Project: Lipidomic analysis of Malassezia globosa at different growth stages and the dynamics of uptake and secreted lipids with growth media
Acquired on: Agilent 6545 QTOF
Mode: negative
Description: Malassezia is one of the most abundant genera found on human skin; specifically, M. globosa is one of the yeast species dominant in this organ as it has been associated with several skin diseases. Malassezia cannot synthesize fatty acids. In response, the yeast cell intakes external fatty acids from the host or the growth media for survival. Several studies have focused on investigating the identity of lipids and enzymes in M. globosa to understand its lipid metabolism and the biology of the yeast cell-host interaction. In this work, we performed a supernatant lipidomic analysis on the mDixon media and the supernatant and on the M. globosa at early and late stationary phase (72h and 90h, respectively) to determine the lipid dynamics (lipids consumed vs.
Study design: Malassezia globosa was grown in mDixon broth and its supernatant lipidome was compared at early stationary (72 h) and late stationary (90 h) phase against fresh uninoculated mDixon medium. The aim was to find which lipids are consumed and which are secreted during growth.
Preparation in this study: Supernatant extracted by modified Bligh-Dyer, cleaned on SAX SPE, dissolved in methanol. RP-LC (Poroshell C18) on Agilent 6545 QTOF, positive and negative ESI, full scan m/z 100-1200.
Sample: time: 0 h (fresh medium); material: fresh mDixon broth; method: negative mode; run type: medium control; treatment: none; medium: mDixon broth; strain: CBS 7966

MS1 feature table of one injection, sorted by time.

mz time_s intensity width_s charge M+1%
494.298 55 1.3e3 3 - -
858.583 55 1.3e3 2 - -
425.257 55 1.3e3 3 - -
523.289 55 1.2e3 3 - -
462.287 55 1.1e3 3 - -
311.187 55 1.1e3 3 - -
409.324 55 1.1e3 3 - -
303.201 55 9.9e2 1 - -
1261.802 55 9.6e2 2 1 107
337.206 55 2.2e3 3 - -
173.119 55 2.1e3 3 - -
309.175 55 2.0e3 3 - -
325.202 55 2.0e3 3 - -
496.298 55 1.4e3 3 - -
353.201 55 1.3e3 3 - -
365.211 55 1.2e3 3 - -
299.187 55 1.2e3 3 - -
323.187 55 1.1e3 4 - -
492.298 56 2.8e3 3 - -
737.522 56 2.4e3 2 1 50
392.230 56 1.7e3 3 1 40
465.240 56 1.2e3 3 - -
838.585 56 1.2e3 2 1 73
195.139 56 1.1e3 3 - -
373.259 56 1.0e3 2 - -
104.998 56 9.8e2 6 - -
478.318 56 2.8e3 2 1 33
493.299 56 1.6e3 3 - -
745.510 56 1.5e3 2 - -
355.231 56 2.9e3 3 1 19
168.836 56 1.4e3 3 - -
354.234 56 1.2e3 3 - -
373.242 56 1.1e3 3 - -
443.228 56 1.1e3 3 - -
349.203 56 1.1e3 11 - -
460.309 56 1.0e3 8 - -
174.828 56 9.9e2 2 - -
403.250 57 1.6e3 4 - -
211.135 57 1.4e3 4 - -
107.025 57 1.4e3 4 - -
121.041 57 1.1e3 12 - -
426.267 58 1.9e3 2 1 38
171.103 58 1.3e3 3 - -
463.307 58 1.1e3 5 - -
339.255 58 1.1e3 3 - -
536.323 59 2.0e3 2 1 39
479.266 59 1.9e3 2 - -
484.284 59 1.2e3 3 - -
535.326 59 1.2e3 3 - -
345.229 59 1.0e3 2 - -
359.282 59 9.9e2 5 - -
433.261 59 2.3e3 2 1 25
223.134 59 1.7e3 2 - -
494.312 59 1.6e3 2 1 43
562.323 59 1.1e3 3 - -
197.155 59 1.8e3 3 - -
895.606 60 2.3e3 2 1 52
130.997 60 1.1e3 2 - -
295.070 60 9.6e2 2 - -
157.015 60 1.6e3 1 - -
1286.848 60 1.3e3 3 - -
444.276 60 1.2e3 4 - -
876.562 60 2.8e3 3 1 63
204.017 60 1.9e3 3 - -
328.221 60 1.7e3 4 - -
353.201 60 1.4e3 3 - -
477.268 60 1.4e3 3 - -
717.443 60 1.3e3 2 1 57
564.271 60 1.2e3 3 - -
836.536 61 2.8e3 2 - -
855.546 61 2.3e3 2 1 62
565.265 61 2.2e3 2 1 43
1225.797 61 2.2e3 1 1 75
297.154 61 1.8e3 2 - -
309.174 61 1.7e3 3 - -
423.276 61 1.6e3 7 - -
593.278 61 1.4e3 2 - -
849.495 61 1.4e3 2 1 67
539.298 61 1.3e3 2 - -
592.280 61 1.2e3 2 - -
745.474 61 1.0e3 2 - -
293.180 61 2.5e3 3 - -
731.458 61 1.9e3 3 1 57
421.228 61 1.7e3 3 - -
337.206 61 1.6e3 3 - -
519.259 61 1.3e3 3 - -
473.254 61 1.1e3 3 - -
547.271 61 1.0e3 2 - -
1255.756 61 1.0e3 2 1 97
521.274 61 1.1e3 3 1 55
520.276 61 1.0e3 3 - -
880.576 62 2.9e3 3 1 54
353.235 62 9.6e2 3 - -
746.468 62 1.4e3 3 - -
143.901 62 9.9e2 6 - -
743.498 62 9.7e2 4 - -
588.322 62 2.4e3 3 1 52
548.232 62 2.0e3 4 1 39
924.619 62 1.9e3 3 - -
565.315 62 1.8e3 4 - -
393.266 62 1.6e3 4 - -
475.307 62 1.3e3 3 - -
724.484 62 1.0e3 2 - -
871.547 62 9.9e2 3 - -
536.323 63 2.8e3 3 - -
546.276 63 2.7e3 3 1 29
1384.885 63 2.2e3 2 1 84
534.307 63 2.2e3 2 1 55
561.323 63 2.1e3 3 - -
714.464 63 2.1e3 3 1 63
923.618 63 2.0e3 2 - -
1368.917 63 1.8e3 2 1 72
904.612 63 1.8e3 3 - -
357.229 63 1.2e3 3 - -
786.523 63 1.1e3 2 1 55
560.331 63 1.1e3 3 - -
758.488 63 1.1e3 3 1 66
533.312 63 1.0e3 3 - -
491.319 63 2.7e3 4 - -
546.207 63 2.5e3 3 1 37
474.287 63 1.9e3 3 - -
535.324 63 1.6e3 3 - -
474.304 63 2.2e3 4 - -
742.494 63 1.6e3 3 - -
1390.898 63 1.1e3 3 1 123
935.578 63 1.1e3 3 1 80
606.328 63 1.0e3 2 - -
537.325 64 1.4e3 3 - -
516.296 64 9.8e2 6 1 50
566.322 64 9.6e2 2 - -
428.282 64 1.4e3 2 - -
225.149 64 1.1e3 3 - -
109.041 65 2.1e3 2 - -
255.160 65 2.5e3 3 - -
107.025 65 1.4e3 4 - -
169.834 66 1.9e3 5 - -
518.350 66 1.2e3 2 1 31
533.286 66 1.1e3 2 - -
363.255 66 1.9e3 3 - -
209.155 66 2.6e3 3 - -
527.324 66 1.1e3 3 - -
466.319 67 1.7e3 3 1 32
477.323 67 1.1e3 4 - -
364.259 67 1.2e3 3 - -
223.798 67 1.5e3 8 - -
221.800 67 1.4e3 6 - -
232.764 68 1.0e3 6 - -
982.989 68 1.8e3 4 1 27
393.265 68 1.5e3 3 - -
446.293 68 1.3e3 7 - -
155.874 68 1.3e3 9 - -
203.017 68 1.1e3 3 - -
170.833 68 1.8e3 7 - -
389.272 68 1.4e3 3 - -
167.836 69 1.1e3 8 - -
157.872 69 1.1e3 2 - -
174.828 69 1.0e3 5 - -
469.238 70 1.3e3 3 - -
982.995 70 9.7e2 2 - -
498.272 71 2.0e3 3 1 30
869.546 71 1.5e3 2 1 51
479.282 71 1.4e3 3 - -
359.282 71 1.3e3 2 - -
309.208 71 2.8e3 6 - -
471.254 71 2.3e3 2 1 36
893.538 71 9.6e2 2 - -
525.292 71 1.3e3 2 1 35
202.019 71 1.2e3 4 - -
267.161 71 1.0e3 6 - -
407.246 71 9.8e2 3 - -
424.235 71 9.8e2 3 - -
168.836 72 1.4e3 8 - -
331.192 72 1.1e3 3 - -
449.292 72 1.1e3 2 - -
327.219 73 2.7e3 3 1 28
257.176 73 2.4e3 3 - -
172.831 73 2.0e3 4 - -
269.177 73 1.5e3 2 - -
205.014 73 2.6e3 3 - -
430.297 73 1.9e3 4 - -
534.345 73 1.2e3 2 - -
132.013 74 2.8e3 1 - -
139.007 74 2.7e3 6 - -
838.582 74 2.0e3 5 - -
337.206 74 2.0e3 6 - -
204.017 74 1.8e3 2 - -
735.479 74 9.9e2 5 - -
311.188 74 9.7e2 5 - -
488.269 74 9.6e2 4 - -
179.014 74 9.6e2 3 - -
749.494 74 9.6e2 4 - -
873.613 74 2.8e3 2 1 60
297.154 74 1.5e3 5 - -
1271.835 74 1.2e3 5 - -
593.298 74 1.1e3 5 - -
863.548 74 1.0e3 4 - -
521.293 74 2.4e3 3 - -
523.289 74 2.4e3 5 - -
595.294 74 2.1e3 4 - -
854.528 74 1.7e3 5 - -
